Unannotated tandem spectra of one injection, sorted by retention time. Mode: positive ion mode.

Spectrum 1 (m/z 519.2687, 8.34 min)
#mz;INTENSITY
104.110;6
362.264;13
362.759;5
371.275;15
515.395;10
516.341;12
516.404;136
517.254;5
517.405;42
519.269;999

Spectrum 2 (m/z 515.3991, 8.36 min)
#mz;INTENSITY
143.092;7
371.279;7
513.291;12
515.400;999

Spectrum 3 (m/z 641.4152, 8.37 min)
#mz;INTENSITY
134.060;9
255.236;64
256.242;15
283.268;239
284.274;56
301.218;11
311.300;72
638.399;8
639.401;164
641.417;999

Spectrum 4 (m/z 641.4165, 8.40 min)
#mz;INTENSITY
255.237;96
256.244;20
283.269;257
284.271;51
285.278;8
311.299;90
312.306;20
638.389;8
639.400;148
641.416;999

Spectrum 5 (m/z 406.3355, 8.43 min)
#mz;INTENSITY
321.219;123
339.172;43
339.227;999
340.229;178
357.239;419
358.244;79
360.332;69
361.329;41
406.338;122

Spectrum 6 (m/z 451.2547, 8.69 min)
#mz;INTENSITY
155.014;45
198.966;111
449.247;96
451.254;999

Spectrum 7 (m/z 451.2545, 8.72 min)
#mz;INTENSITY
184.074;43
198.968;156
449.251;101
451.255;999

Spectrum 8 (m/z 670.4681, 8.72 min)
#mz;INTENSITY
184.074;28
280.195;29
283.270;88
311.300;83
668.625;37
670.466;999

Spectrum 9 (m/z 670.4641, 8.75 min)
#mz;INTENSITY
184.074;56
283.268;118
284.278;25
311.298;91
312.306;26
465.239;30
668.624;21
670.465;999

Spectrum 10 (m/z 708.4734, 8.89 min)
#mz;INTENSITY
87.047;29
175.135;24
184.077;999
185.079;96
311.298;27
705.519;26
708.477;419

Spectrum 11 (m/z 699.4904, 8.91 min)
#mz;INTENSITY
184.077;579
226.959;48
311.299;341
312.304;93
664.448;114
664.945;39
665.452;52
696.660;160
697.663;82
699.488;999

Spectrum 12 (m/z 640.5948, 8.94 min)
#mz;INTENSITY
255.237;350
256.240;69
283.268;999
284.271;183
311.301;320
312.303;80
640.597;301

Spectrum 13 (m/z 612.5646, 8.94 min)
#mz;INTENSITY
227.204;71
255.237;930
256.240;172
283.221;32
283.268;999
284.271;144
311.300;57
329.251;78
610.737;35
612.565;302

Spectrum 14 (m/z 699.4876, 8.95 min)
#mz;INTENSITY
184.076;206
185.080;25
226.958;99
311.301;350
312.304;103
313.299;20
696.478;22
696.657;135
697.666;71
699.488;999

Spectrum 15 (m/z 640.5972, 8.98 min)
#mz;INTENSITY
255.236;279
256.241;44
283.268;999
284.273;183
311.302;279
312.303;104
637.415;28
640.599;318

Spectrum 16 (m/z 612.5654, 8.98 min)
#mz;INTENSITY
184.080;39
227.208;71
255.237;999
256.241;207
257.245;25
283.268;899
284.272;173
285.271;27
311.302;47
612.567;320

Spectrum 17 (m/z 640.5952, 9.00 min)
#mz;INTENSITY
255.237;377
256.240;70
283.268;999
284.272;193
311.300;279
312.303;62
640.598;373

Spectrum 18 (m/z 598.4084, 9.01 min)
#mz;INTENSITY
184.076;61
465.243;58
596.303;65
598.407;999

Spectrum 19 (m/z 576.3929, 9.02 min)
#mz;INTENSITY
166.093;18
184.075;19
537.315;46
576.395;999

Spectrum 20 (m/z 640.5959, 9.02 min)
#mz;INTENSITY
255.236;316
256.243;61
283.269;999
284.272;191
285.274;36
311.299;317
312.301;53
615.748;21
640.597;334

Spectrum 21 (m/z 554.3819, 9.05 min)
#mz;INTENSITY
158.968;27
177.116;24
551.337;27
551.637;62
552.034;24
552.342;45
554.381;999

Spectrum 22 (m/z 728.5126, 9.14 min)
#mz;INTENSITY
146.986;51
184.077;122
341.316;28
542.501;44
589.491;44
666.491;39
668.507;32
725.570;29
726.514;30
728.510;999

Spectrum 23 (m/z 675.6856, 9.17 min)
#mz;INTENSITY
184.077;999
265.971;46
280.195;43
303.305;40
311.265;43
321.324;81
338.347;408
339.353;91
673.439;66
673.785;117

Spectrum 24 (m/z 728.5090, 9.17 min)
#mz;INTENSITY
117.092;30
146.986;71
175.136;27
184.076;158
341.306;30
362.289;29
542.492;30
668.508;74
725.514;34
728.509;999

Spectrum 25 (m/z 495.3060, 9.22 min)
#mz;INTENSITY
90.979;46
158.967;119
184.895;36
226.954;96
451.250;34
495.306;999

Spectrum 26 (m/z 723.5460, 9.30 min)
#mz;INTENSITY
86.098;100
146.984;309
184.078;199
226.958;75
540.482;999
541.487;355
664.477;890
665.480;394
666.475;95
723.554;521

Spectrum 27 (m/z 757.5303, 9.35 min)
#mz;INTENSITY
146.985;97
184.077;287
226.955;29
549.501;41
550.498;29
571.475;52
695.473;46
754.550;81
755.560;54
757.528;999

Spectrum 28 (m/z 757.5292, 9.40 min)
#mz;INTENSITY
146.984;172
184.076;329
549.497;86
571.479;58
572.485;44
695.472;97
697.483;42
754.545;137
755.548;58
757.530;999

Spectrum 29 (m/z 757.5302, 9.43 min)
#mz;INTENSITY
146.986;189
184.077;538
226.953;63
549.494;96
571.480;111
572.492;73
695.470;109
754.546;212
755.550;141
757.530;999

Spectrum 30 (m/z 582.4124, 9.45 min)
#mz;INTENSITY
226.956;65
240.924;47
243.948;29
330.891;55
582.411;999

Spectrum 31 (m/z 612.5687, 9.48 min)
#mz;INTENSITY
184.080;96
227.201;59
255.237;814
256.239;131
283.268;999
284.272;211
610.085;166
610.415;233
610.750;84
612.562;331

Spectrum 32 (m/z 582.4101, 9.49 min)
#mz;INTENSITY
226.956;53
240.924;55
308.911;36
312.883;31
330.889;43
348.904;46
352.829;34
451.250;36
582.412;999

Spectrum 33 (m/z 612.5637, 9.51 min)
#mz;INTENSITY
184.076;87
227.201;56
255.235;999
256.241;160
283.268;871
284.272;161
610.079;260
610.413;306
610.750;158
612.563;307

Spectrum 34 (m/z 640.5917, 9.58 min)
#mz;INTENSITY
255.236;255
256.236;66
265.112;44
283.268;999
284.271;136
285.277;51
311.299;256
312.303;72
390.856;31
640.596;326

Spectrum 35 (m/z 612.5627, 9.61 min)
#mz;INTENSITY
227.201;63
255.235;999
256.241;183
283.267;892
284.270;247
311.297;72
610.088;314
610.417;412
610.750;108
612.564;331

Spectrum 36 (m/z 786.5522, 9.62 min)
#mz;INTENSITY
125.001;40
164.011;49
184.077;999
185.080;115
605.557;81
647.514;126
648.512;45
649.530;48
783.580;61
786.552;540

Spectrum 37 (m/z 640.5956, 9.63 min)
#mz;INTENSITY
255.234;235
256.242;64
283.268;999
284.271;212
285.272;71
311.299;375
312.302;101
638.440;74
638.947;62
640.596;288

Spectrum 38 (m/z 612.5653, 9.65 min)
#mz;INTENSITY
184.078;49
255.235;999
256.239;181
283.269;955
284.274;128
311.300;75
610.079;139
610.428;133
610.747;101
612.564;375

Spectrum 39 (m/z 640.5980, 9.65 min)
#mz;INTENSITY
158.964;42
255.236;349
283.268;999
284.270;183
311.301;346
312.301;80
390.860;62
638.439;164
638.937;101
640.595;332

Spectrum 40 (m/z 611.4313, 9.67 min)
#mz;INTENSITY
184.076;59
200.955;37
226.952;30
227.204;31
255.236;490
256.240;78
283.268;624
284.269;130
311.301;61
611.432;999

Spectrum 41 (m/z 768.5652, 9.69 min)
#mz;INTENSITY
184.075;230
226.956;434
341.312;373
342.311;104
362.936;82
627.543;999
628.545;544
629.546;117
766.181;146
766.508;135

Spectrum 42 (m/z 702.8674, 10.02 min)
#mz;INTENSITY
90.978;122
158.967;250
184.076;332
226.955;999
264.270;145
265.274;46
362.933;165
605.554;48

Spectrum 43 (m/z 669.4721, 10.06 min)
#mz;INTENSITY
90.978;28
158.966;97
173.156;37
226.954;214
283.268;101
311.301;75
352.840;49
667.950;42
669.474;999

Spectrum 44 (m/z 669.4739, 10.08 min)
#mz;INTENSITY
90.978;30
158.968;91
173.156;18
226.957;85
283.267;70
311.295;61
352.842;28
362.925;17
667.784;19
669.473;999

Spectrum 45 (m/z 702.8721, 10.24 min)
#mz;INTENSITY
90.977;64
158.966;280
184.076;105
226.954;999
265.966;59
294.943;94
362.929;160
682.796;69
699.499;107
700.001;75

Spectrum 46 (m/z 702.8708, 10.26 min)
#mz;INTENSITY
90.978;60
158.966;168
184.076;116
226.955;999
227.956;41
362.930;125
683.210;43
698.999;78
699.504;199
700.003;79

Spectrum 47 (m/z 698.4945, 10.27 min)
#mz;INTENSITY
90.979;45
158.967;164
184.078;30
216.926;42
226.955;484
311.289;47
362.926;65
696.658;30
698.495;999

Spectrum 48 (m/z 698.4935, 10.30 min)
#mz;INTENSITY
158.967;90
218.923;15
226.955;264
265.966;16
294.941;35
311.303;34
362.930;26
695.995;16
696.652;18
698.496;999

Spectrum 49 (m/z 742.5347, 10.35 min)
#mz;INTENSITY
255.237;316
283.267;999
284.272;157
311.297;238
312.298;183
340.326;304
368.357;152
380.317;100
618.549;92
742.534;704

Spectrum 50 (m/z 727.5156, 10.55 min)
#mz;INTENSITY
158.966;30
216.924;35
218.919;18
226.952;62
265.964;27
320.871;17
648.557;80
649.565;25
685.445;20
727.518;999

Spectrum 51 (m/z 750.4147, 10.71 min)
#mz;INTENSITY
216.922;21
226.957;61
709.388;999
710.389;507
711.386;514
712.391;190
713.388;42
747.512;21
750.408;24

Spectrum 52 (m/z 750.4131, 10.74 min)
#mz;INTENSITY
226.955;37
709.387;999
710.390;444
711.388;500
712.388;163
713.388;30
750.410;20

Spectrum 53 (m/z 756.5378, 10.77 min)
#mz;INTENSITY
158.966;62
184.076;114
216.924;65
226.955;139
265.965;35
696.362;30
711.382;112
712.388;999
713.395;277
756.536;897

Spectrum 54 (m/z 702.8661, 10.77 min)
#mz;INTENSITY
90.976;41
129.992;22
158.967;211
226.955;999
227.963;36
265.968;79
294.942;44
362.930;131
430.915;41
677.792;31

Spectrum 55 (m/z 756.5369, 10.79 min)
#mz;INTENSITY
90.978;37
158.966;46
184.076;166
216.925;95
226.953;172
352.899;33
711.388;153
712.390;999
713.391;222
756.537;937

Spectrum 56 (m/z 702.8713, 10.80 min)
#mz;INTENSITY
90.978;75
129.990;62
158.966;344
226.954;999
227.961;40
265.967;95
294.946;67
362.931;162
430.919;36
645.376;70

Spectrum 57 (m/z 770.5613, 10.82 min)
#mz;INTENSITY
226.954;444
283.267;919
284.271;204
311.299;999
312.302;236
340.326;395
341.326;118
368.355;322
369.359;141
770.564;951

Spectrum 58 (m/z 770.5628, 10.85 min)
#mz;INTENSITY
158.967;167
226.954;999
283.266;911
284.269;177
311.300;868
312.300;290
340.323;240
362.931;126
368.360;297
770.564;908

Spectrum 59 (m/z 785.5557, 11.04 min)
#mz;INTENSITY
158.964;130
184.077;90
216.924;42
226.953;337
243.946;88
265.967;72
362.932;57
647.510;64
702.604;37
785.557;999

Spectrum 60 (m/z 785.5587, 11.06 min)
#mz;INTENSITY
158.966;73
184.073;90
226.954;278
243.944;63
297.280;62
311.299;59
354.344;47
362.928;76
745.479;47
785.559;999

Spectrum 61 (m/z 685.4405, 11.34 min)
#mz;INTENSITY
685.280;9
685.440;999

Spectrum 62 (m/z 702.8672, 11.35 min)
#mz;INTENSITY
90.977;130
158.965;276
226.953;999
265.967;78
294.939;79
362.929;156
430.915;41
495.269;53
551.329;193
607.403;80

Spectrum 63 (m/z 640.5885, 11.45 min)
#mz;INTENSITY
129.989;61
226.952;54
255.234;359
256.236;60
283.265;999
284.269;205
285.273;44
311.299;299
312.300;89
640.592;341

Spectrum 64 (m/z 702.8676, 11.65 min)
#mz;INTENSITY
90.978;102
129.989;35
158.966;213
226.954;999
227.957;58
265.965;37
294.943;65
362.929;164
363.934;22
430.917;69

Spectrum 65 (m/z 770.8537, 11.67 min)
#mz;INTENSITY
90.979;72
158.965;159
226.954;999
227.956;49
228.960;32
265.965;60
294.941;115
362.928;222
430.918;153
727.470;34

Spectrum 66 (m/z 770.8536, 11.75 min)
#mz;INTENSITY
90.976;48
158.965;205
226.953;999
227.959;34
265.966;49
294.941;99
362.927;215
430.915;111
498.903;26
727.468;24

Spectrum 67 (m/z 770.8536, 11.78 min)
#mz;INTENSITY
90.977;40
129.989;36
158.966;159
226.953;999
227.959;20
265.965;58
294.941;86
362.928;249
363.933;29
430.917;135

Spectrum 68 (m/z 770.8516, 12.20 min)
#mz;INTENSITY
90.977;55
158.965;152
226.953;999
227.956;47
294.942;68
362.927;219
363.930;20
430.915;138
498.900;28

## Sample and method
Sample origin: Mus musculus
Instrument: impact
Preparation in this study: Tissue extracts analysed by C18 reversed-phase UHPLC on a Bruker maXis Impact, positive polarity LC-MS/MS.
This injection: treatment: Trichomonas colonization; material: cervix; method: C18 RP-UHPLC positive maXis Impact
MassIVE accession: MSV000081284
